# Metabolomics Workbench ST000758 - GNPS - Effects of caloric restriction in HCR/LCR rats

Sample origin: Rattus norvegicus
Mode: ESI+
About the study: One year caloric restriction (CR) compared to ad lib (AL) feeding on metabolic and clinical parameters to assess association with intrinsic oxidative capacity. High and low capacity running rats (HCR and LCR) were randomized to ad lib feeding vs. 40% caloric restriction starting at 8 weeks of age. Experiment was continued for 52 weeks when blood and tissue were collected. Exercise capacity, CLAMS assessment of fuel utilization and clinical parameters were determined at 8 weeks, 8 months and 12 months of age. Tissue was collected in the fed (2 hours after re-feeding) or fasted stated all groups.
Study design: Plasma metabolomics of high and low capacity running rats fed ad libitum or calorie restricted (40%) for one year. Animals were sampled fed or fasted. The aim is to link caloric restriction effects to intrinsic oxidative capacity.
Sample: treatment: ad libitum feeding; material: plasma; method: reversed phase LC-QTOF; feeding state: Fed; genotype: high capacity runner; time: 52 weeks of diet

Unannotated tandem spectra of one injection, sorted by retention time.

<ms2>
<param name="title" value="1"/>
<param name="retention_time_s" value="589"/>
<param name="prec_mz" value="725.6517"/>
<MZ>59.0623 279.2289 280.2314 367.3340 368.3406 368.3656 369.3514 370.3560 647.5836 648.5602 648.5823 690.6572 725.6443</MZ>
<intensity>4.8 2.8 3.1 8.6 14.0 3.0 48.2 52.9 4.2 3.6 18.0 1.6 100.0</intensity>
</ms2>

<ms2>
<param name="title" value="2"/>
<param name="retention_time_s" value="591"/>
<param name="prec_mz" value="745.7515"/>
<MZ>88.1122 184.0755 203.1788 247.2391 341.2095 341.2208 369.3519 370.3472 371.3521 377.2693 398.3781 467.4299 517.4444 685.4900 687.5791 709.5504 709.5925 745.7502</MZ>
<intensity>37.4 3.8 2.0 2.2 10.7 2.6 15.8 4.5 3.6 6.3 5.6 7.5 3.2 8.4 7.9 65.4 4.3 100.0</intensity>
</ms2>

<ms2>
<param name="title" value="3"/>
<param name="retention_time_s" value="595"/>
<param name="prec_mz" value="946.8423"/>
<MZ>261.2220 311.2373 312.2392 337.2705 369.3479 575.4960 599.5020 600.5054 601.5130 603.5371 608.5731 619.5233 627.5289 629.5529 631.5690 633.5814 647.5049 647.5583 648.5057 649.5118 883.7664 893.7982 897.7562 911.8048 929.7570</MZ>
<intensity>6.8 3.2 3.2 3.4 4.9 3.3 27.2 56.3 54.7 3.2 3.2 3.4 8.2 9.6 3.0 16.1 4.8 3.4 21.3 26.2 3.2 5.8 5.1 100.0 36.2</intensity>
</ms2>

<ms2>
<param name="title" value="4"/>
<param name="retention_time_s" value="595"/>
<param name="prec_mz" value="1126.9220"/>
<MZ>166.0989 184.0739 222.1600 277.2148 369.3546 467.3731 491.3703 493.3933 505.3895 507.4023 531.4069 533.3965 547.4084 561.4128 577.5178 585.4178 589.4857 603.4729 605.4832 615.4996 631.5006 697.5123 723.5028 747.6109 797.5766 853.7248 869.7357 870.7247 871.7354 871.7681 887.7380 1035.8165 1091.8893 1109.9279 1123.2721 1126.9241</MZ>
<intensity>2.3 1.4 1.2 1.7 1.1 3.4 3.5 3.8 1.0 1.3 2.2 1.1 1.4 1.5 15.0 1.9 7.4 1.2 2.3 10.4 1.6 1.6 1.2 7.9 1.6 3.9 1.8 2.2 8.6 2.6 1.4 2.0 2.4 3.2 1.0 100.0</intensity>
</ms2>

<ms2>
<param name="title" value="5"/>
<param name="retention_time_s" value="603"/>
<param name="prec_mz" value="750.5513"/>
<MZ>88.1129 163.0763 257.2234 360.1786 369.3647 715.6389 715.7295 715.7689 732.7259 733.5317 733.6469 750.5562</MZ>
<intensity>13.6 1.6 0.5 2.4 1.3 1.8 0.9 2.7 1.8 3.7 4.1 100.0</intensity>
</ms2>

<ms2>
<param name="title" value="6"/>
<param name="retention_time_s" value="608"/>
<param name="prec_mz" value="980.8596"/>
<MZ>102.1285 291.2297 369.3523 577.5178 655.4929 903.7184 945.7774 963.7267 980.8464</MZ>
<intensity>10.8 3.1 1.4 1.6 4.1 0.9 1.0 27.5 100.0</intensity>
</ms2>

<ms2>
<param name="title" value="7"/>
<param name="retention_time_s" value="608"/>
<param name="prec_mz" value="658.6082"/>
<MZ>145.1029 159.1155 173.1306 213.1630 241.1965 259.2419 325.2822 367.3359 385.3452 623.5610 641.5825 658.6130</MZ>
<intensity>3.0 4.0 3.7 3.9 3.5 3.7 5.1 100.0 43.2 4.1 7.1 95.1</intensity>
</ms2>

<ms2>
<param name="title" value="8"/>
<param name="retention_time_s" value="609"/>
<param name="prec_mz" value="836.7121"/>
<MZ>184.0692 367.3374 369.3509 521.4578 523.4674 547.4690 549.4867 563.4908 575.5055 577.5065 647.5500 647.5756 819.6853</MZ>
<intensity>3.3 21.0 100.0 6.7 19.6 22.2 13.1 4.6 22.5 4.7 6.7 17.3 3.2</intensity>
</ms2>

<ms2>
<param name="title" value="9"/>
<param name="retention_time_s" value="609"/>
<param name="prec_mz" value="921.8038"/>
<MZ>311.2370 312.2404 313.2733 575.5026 576.5060 599.5016 600.5054 623.5030 624.5046 647.5002 648.5048 904.7451 918.8081</MZ>
<intensity>5.2 3.6 4.3 65.0 100.0 3.7 7.3 9.5 24.6 12.7 33.7 30.5 3.2</intensity>
</ms2>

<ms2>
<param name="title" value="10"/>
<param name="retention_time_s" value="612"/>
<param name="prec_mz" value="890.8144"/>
<MZ>59.0629 88.1134 243.2156 264.2690 367.3316 369.3518 370.3566 521.3558 522.3646 575.5023 577.5184 578.5132 579.5317 586.5890 591.4935 603.5413 605.5589 617.5146 764.7027 834.6263 855.7358 872.8373 873.7474 873.7812 890.8065</MZ>
<intensity>0.7 14.0 0.6 0.8 0.5 5.1 2.4 0.7 1.4 3.1 11.0 0.5 2.3 1.1 1.0 1.3 0.7 1.2 0.5 0.5 1.7 0.5 2.6 0.8 100.0</intensity>
</ms2>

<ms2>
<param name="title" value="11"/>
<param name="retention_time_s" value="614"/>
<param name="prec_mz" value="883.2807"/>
<MZ>239.2338 245.2291 263.2308 313.2737 319.2593 337.2722 487.4124 525.4597 549.4761 573.4845 575.4980 577.0710 577.5106 577.5362 577.8199 578.8160 579.5361 579.8238 580.8280 581.8343 597.5972 599.4955 600.5098 601.5146 604.6024 610.8686 611.8814 612.8817 613.8784 613.8984 837.7168 855.7321 855.7861 872.7677 872.8042 883.2772</MZ>
<intensity>1.8 1.3 1.1 2.5 1.7 3.0 0.9 0.7 1.1 11.1 17.9 1.8 5.2 1.6 1.6 20.3 0.9 22.2 14.4 5.3 0.9 17.0 3.0 10.2 1.0 9.5 9.5 7.5 1.6 2.3 0.7 6.1 0.8 2.5 1.4 100.0</intensity>
</ms2>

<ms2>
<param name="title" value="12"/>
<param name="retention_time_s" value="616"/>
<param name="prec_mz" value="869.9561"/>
<MZ>88.1110 184.0746 369.3533 524.4704 551.4863 551.5156 554.5275 577.5176 597.4673 613.4843 782.5608 851.6196 851.7429 855.7185</MZ>
<intensity>5.4 18.4 35.3 13.3 18.2 47.6 18.2 4.6 4.7 21.5 100.0 5.6 33.8 17.0</intensity>
</ms2>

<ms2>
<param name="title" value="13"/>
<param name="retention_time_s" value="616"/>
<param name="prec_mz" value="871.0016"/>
<MZ>257.2278 267.2135 285.2247 313.2757 523.4744 549.4854 551.5031 571.4639 573.4808 573.4987 575.4980 577.5182 579.5508 597.4830 599.5143 605.5255 613.4697 783.5727 853.7101 853.7401</MZ>
<intensity>3.3 4.8 5.5 10.7 5.7 15.9 100.0 5.7 6.4 7.2 10.0 4.3 3.3 61.3 5.3 6.1 3.4 4.7 14.6 16.9</intensity>
</ms2>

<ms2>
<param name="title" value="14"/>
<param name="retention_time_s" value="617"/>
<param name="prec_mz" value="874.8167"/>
<MZ>263.2365 264.2399 573.4858 574.4903 575.4990 576.5057 577.5089 578.5201 579.5244 599.5024 600.5064 601.5093 602.5222 603.5241 839.7368 857.7485 871.9594</MZ>
<intensity>4.1 3.2 6.8 21.7 55.1 91.7 100.0 20.4 22.4 19.9 66.5 81.9 7.9 10.3 9.9 76.4 6.1</intensity>
</ms2>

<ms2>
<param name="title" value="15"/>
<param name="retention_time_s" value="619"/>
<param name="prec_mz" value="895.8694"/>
<MZ>88.1137 239.2444 293.2224 313.2792 370.3499 535.4719 537.4876 549.4926 550.5001 551.5012 561.4858 563.5011 575.4990 577.5012 577.5210 579.5282 591.8167 591.8428 593.8294 595.8480 597.8620 598.4745 607.8505 608.8635 623.5059 830.6565 860.6837 860.7056 860.7440 867.0885 877.7342 878.7244 878.7515 878.8038 879.7413 892.8188</MZ>
<intensity>17.9 4.0 5.6 10.9 4.8 6.0 16.4 4.6 6.4 100.0 28.7 7.5 36.5 3.9 11.0 16.7 4.8 5.3 11.9 7.4 5.3 4.0 8.8 4.8 36.5 21.0 5.1 12.6 8.9 3.8 10.6 8.1 12.6 6.8 13.5 4.9</intensity>
</ms2>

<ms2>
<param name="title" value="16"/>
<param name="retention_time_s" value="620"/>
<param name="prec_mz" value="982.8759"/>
<MZ>102.1286 369.3549 688.6298 848.7735 905.7205 905.7468 947.8378 965.6945 965.7333 965.7685 982.8770</MZ>
<intensity>20.3 1.9 1.0 0.9 1.8 0.9 1.0 0.8 2.3 2.2 100.0</intensity>
</ms2>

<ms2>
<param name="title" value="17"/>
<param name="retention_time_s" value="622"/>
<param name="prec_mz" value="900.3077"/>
<MZ>203.1787 269.2254 270.2299 287.2358 288.2404 313.2738 314.2758 339.2889 340.2923 551.5014 552.5056 575.4997 576.5048 577.5159 578.5209 579.5228 595.8484 596.8571 598.4882 599.5016 600.5051 601.5142 602.5223 603.5289 604.5351 611.8743 612.8827 625.5143 626.5212 627.5234 864.7474 882.7582 883.7605 900.3051</MZ>
<intensity>4.1 4.4 3.2 6.8 5.2 7.5 4.1 6.1 3.7 3.6 6.7 8.2 17.6 55.5 100.0 28.5 6.5 5.5 3.6 13.4 30.2 32.1 16.8 15.4 5.2 3.0 3.0 16.9 41.4 14.7 3.5 29.1 22.8 22.7</intensity>
</ms2>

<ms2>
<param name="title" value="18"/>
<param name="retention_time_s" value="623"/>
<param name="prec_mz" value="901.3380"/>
<MZ>203.1804 265.2538 270.2295 287.2371 288.2402 313.2737 314.2768 339.2885 340.2957 552.5105 553.5063 575.5024 576.4996 577.5146 578.5214 579.5235 580.5273 595.8560 596.8572 597.8619 599.5008 600.5057 601.5140 602.5185 603.5305 604.5361 605.5405 612.8833 613.8903 625.5213 626.5208 627.5242 628.5293 866.7582 883.7639 884.7689</MZ>
<intensity>4.1 3.5 4.8 5.2 6.8 5.8 6.1 6.2 4.9 3.4 4.9 4.8 8.2 31.8 75.0 87.4 19.5 3.7 56.1 31.5 7.9 18.7 100.0 53.1 46.9 27.8 4.2 30.8 16.0 7.7 23.3 35.4 10.4 4.2 36.7 23.8</intensity>
</ms2>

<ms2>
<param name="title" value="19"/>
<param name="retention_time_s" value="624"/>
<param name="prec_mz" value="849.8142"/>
<MZ>239.2377 263.2378 313.2745 548.4758 549.4882 550.4913 551.5030 552.5056 575.5029 576.5062 577.5188 578.5218 603.5350 604.5397 832.7465 847.0407</MZ>
<intensity>3.6 4.8 3.7 4.7 32.8 48.4 52.7 67.6 71.4 100.0 23.3 40.2 7.2 17.7 9.5 5.7</intensity>
</ms2>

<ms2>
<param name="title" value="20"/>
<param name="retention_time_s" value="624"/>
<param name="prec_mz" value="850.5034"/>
<MZ>549.4862 550.4914 551.4986 552.5067 553.5098 575.5034 576.5066 577.5101 578.5220 579.5252 604.5369 605.5402 833.7493</MZ>
<intensity>10.7 25.4 40.3 53.9 47.4 33.8 99.6 100.0 18.7 18.7 6.2 7.3 4.7</intensity>
</ms2>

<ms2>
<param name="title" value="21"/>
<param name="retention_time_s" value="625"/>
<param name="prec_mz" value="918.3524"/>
<MZ>611.9116 612.8846 613.8896 614.8981 615.5150 615.8944 915.3995 918.3476</MZ>
<intensity>5.4 32.7 100.0 33.0 3.9 3.8 4.6 74.0</intensity>
</ms2>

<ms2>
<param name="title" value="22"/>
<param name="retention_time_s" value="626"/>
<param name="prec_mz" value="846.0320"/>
<MZ>184.0793 523.4683 537.4884 545.4948 547.4942 551.5084 565.5157 758.5620</MZ>
<intensity>14.4 13.9 96.7 28.4 28.5 100.0 36.2 65.2</intensity>
</ms2>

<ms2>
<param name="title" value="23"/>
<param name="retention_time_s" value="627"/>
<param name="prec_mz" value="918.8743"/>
<MZ>612.8859 613.8906 614.8961 615.8997</MZ>
<intensity>11.1 100.0 48.6 4.3</intensity>
</ms2>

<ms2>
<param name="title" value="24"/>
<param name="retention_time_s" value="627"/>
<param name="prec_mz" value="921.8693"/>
<MZ>88.1133 102.1289 576.5081 612.8817 613.8900 614.8938 615.8974 616.9019 617.9050 633.8568 921.8621</MZ>
<intensity>5.4 7.0 4.7 7.0 34.3 73.1 100.0 90.8 18.3 4.0 69.6</intensity>
</ms2>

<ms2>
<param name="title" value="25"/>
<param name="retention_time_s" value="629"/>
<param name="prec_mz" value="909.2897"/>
<MZ>88.1136 603.8344 604.8351 605.8391 605.9058 606.8456 607.8514 608.8585 609.8632 610.8689 611.8760 612.8580 612.8911 909.2964</MZ>
<intensity>0.7 0.7 12.9 17.5 0.6 16.2 14.8 13.5 9.9 8.3 4.5 1.0 1.8 100.0</intensity>
</ms2>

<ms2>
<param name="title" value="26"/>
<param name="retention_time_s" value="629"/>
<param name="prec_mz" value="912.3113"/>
<MZ>591.5359 606.8463 607.8521 608.8593 609.8659 610.8727 611.8771 612.8807 613.8934 894.8611 895.7748 912.3125</MZ>
<intensity>1.1 1.8 24.3 30.2 27.1 18.7 13.4 8.4 3.1 1.2 0.9 100.0</intensity>
</ms2>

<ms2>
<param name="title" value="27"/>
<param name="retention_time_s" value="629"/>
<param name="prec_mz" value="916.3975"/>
<MZ>610.8734 611.8782 612.8848 613.8910 614.8939 913.3869</MZ>
<intensity>17.1 100.0 95.8 52.5 7.7 3.7</intensity>
</ms2>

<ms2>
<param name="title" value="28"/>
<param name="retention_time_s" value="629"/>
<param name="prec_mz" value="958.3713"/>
<MZ>59.0625 102.1283 610.8701 611.8792 612.8874 613.8954 614.9099 654.6109 955.8428 958.3698</MZ>
<intensity>5.2 13.5 1.1 6.5 6.3 4.3 0.7 1.0 1.3 100.0</intensity>
</ms2>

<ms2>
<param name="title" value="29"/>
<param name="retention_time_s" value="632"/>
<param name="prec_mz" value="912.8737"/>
<MZ>203.1799 264.2695 269.2267 287.2348 327.2902 339.2894 341.3055 565.5211 575.5109 577.5150 579.5337 591.5336 593.5490 599.5036 601.5156 603.5333 605.5482 607.8515 608.8563 609.8667 610.8737 611.5004 611.8782 612.8821 613.5184 614.6212 615.5334 625.5202 627.5309 628.6042 630.6158 632.6339 639.5352 894.8619 895.7750 909.8688</MZ>
<intensity>3.5 15.3 5.5 8.8 3.9 3.8 3.8 13.4 4.7 13.6 21.8 100.0 19.6 12.6 13.7 15.5 4.2 4.3 18.3 18.9 15.3 14.9 10.4 7.4 21.7 12.9 5.5 26.0 13.4 7.6 18.7 63.7 20.7 36.1 41.6 3.8</intensity>
</ms2>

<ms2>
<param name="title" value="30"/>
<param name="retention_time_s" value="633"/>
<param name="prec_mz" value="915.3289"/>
<MZ>587.5071 601.5184 602.5225 609.8669 610.8724 611.8782 612.8848 613.8919 615.5347 616.5367 617.5495 618.5524 629.5468 897.7895 898.7928 915.3329</MZ>
<intensity>1.2 5.3 2.0 2.8 32.2 32.7 19.4 7.1 6.2 3.2 6.6 3.4 1.1 1.5 1.6 100.0</intensity>
</ms2>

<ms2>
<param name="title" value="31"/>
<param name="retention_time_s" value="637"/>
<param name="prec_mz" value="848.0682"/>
<MZ>97.1045 102.1295 184.0733 369.3542 370.3530 550.5092 574.5164 575.4930 575.5150 576.4922 760.5516 760.5847</MZ>
<intensity>16.4 4.2 16.9 100.0 16.0 39.1 59.9 39.9 49.9 50.0 34.4 23.0</intensity>
</ms2>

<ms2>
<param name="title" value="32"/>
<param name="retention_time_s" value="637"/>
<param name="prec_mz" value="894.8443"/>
<MZ>88.1133 369.3572 551.5063 573.4754 576.3804 595.5595 829.6356 829.6660 834.7513 847.6652 847.6927 855.7411 859.7017 859.7308 877.7004 877.7361 894.8383</MZ>
<intensity>18.5 0.9 0.7 1.1 0.7 0.7 0.9 0.6 0.7 1.4 1.1 6.8 2.4 1.8 0.8 1.2 100.0</intensity>
</ms2>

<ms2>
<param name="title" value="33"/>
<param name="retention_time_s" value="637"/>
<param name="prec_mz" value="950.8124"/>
<MZ>88.1135 89.1163 116.1446 252.2634 264.2710 265.2579 339.2963 341.3008 577.5194 603.5341 605.5433 613.8879 628.6372 645.9448 646.6505 646.9445 649.5147 651.5407 879.7607 932.8726 933.7241 933.7968 950.8123</MZ>
<intensity>3.3 0.9 0.8 0.7 2.2 0.7 0.9 0.7 0.8 0.8 17.0 2.8 2.1 7.9 21.8 1.1 3.3 4.2 0.8 3.0 1.7 2.3 100.0</intensity>
</ms2>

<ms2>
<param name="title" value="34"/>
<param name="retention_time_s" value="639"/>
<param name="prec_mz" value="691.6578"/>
<MZ>147.1172 161.1331 369.3516 370.3550 674.5950</MZ>
<intensity>3.4 3.9 84.4 100.0 4.5</intensity>
</ms2>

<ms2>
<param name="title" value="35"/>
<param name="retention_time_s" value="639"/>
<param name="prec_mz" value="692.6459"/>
<MZ>369.3520 370.3557 371.3591</MZ>
<intensity>45.2 100.0 66.4</intensity>
</ms2>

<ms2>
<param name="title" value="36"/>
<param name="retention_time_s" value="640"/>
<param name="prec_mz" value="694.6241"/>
<MZ>135.1196 148.1195 161.1327 244.2152 260.2440 289.2788 369.3513 370.3542 371.3589 372.3598 373.3638 579.5364 677.6029 694.6262</MZ>
<intensity>5.2 6.2 5.7 3.9 3.5 5.8 13.8 59.9 100.0 67.5 23.3 44.9 9.3 83.7</intensity>
</ms2>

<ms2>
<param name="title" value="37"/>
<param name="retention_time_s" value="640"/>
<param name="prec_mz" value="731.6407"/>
<MZ>59.0631 59.0904 184.0783 369.3439 731.6303</MZ>
<intensity>23.8 3.1 3.7 5.2 100.0</intensity>
</ms2>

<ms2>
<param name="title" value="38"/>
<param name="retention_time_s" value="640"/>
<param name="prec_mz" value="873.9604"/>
<MZ>184.0672 277.1394 369.3499 552.5100 573.4716 573.4936 574.4894 574.5215 575.4974 575.5168 576.5087 576.5354 577.5207 578.5372 599.5026 600.5017 617.4401 786.5878 786.6018 786.6149 800.7090 800.7401 856.7098 856.7235 856.7520 856.7820</MZ>
<intensity>38.2 7.6 17.5 14.2 3.6 10.9 21.8 7.3 53.2 48.3 65.8 18.2 65.5 27.3 27.8 100.0 3.8 31.0 19.1 31.9 12.9 8.6 8.9 8.9 45.6 26.6</intensity>
</ms2>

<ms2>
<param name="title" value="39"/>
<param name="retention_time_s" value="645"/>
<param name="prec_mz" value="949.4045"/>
<MZ>88.1132 89.1168 102.1269 369.3456 601.5088 601.5310 604.5510 611.8918 612.8853 613.8792 613.9050 614.8979 627.5243 629.5535 631.5574 631.5817 633.5934 643.9395 644.9407 645.9479 649.4990 655.5486 829.7364 830.7002 911.8000 949.3976</MZ>
<intensity>14.7 1.0 4.8 1.7 1.8 1.8 1.3 1.3 13.6 5.6 2.2 1.3 1.0 1.9 1.1 2.3 1.3 1.0 30.8 12.0 2.6 1.0 1.5 2.0 1.5 100.0</intensity>
</ms2>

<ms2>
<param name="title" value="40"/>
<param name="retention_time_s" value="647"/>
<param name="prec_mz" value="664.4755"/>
<MZ>88.1129 147.1193 149.1315 295.2346 369.3448 369.3599 370.3582 383.3707 496.2664 496.2920 552.3221 577.4008 577.4279 608.3893 647.5548 647.6669 647.7261 664.4838</MZ>
<intensity>10.0 7.8 10.4 18.4 100.0 36.3 53.5 4.2 31.7 9.5 40.2 10.3 10.3 59.7 79.8 16.3 10.9 72.6</intensity>
</ms2>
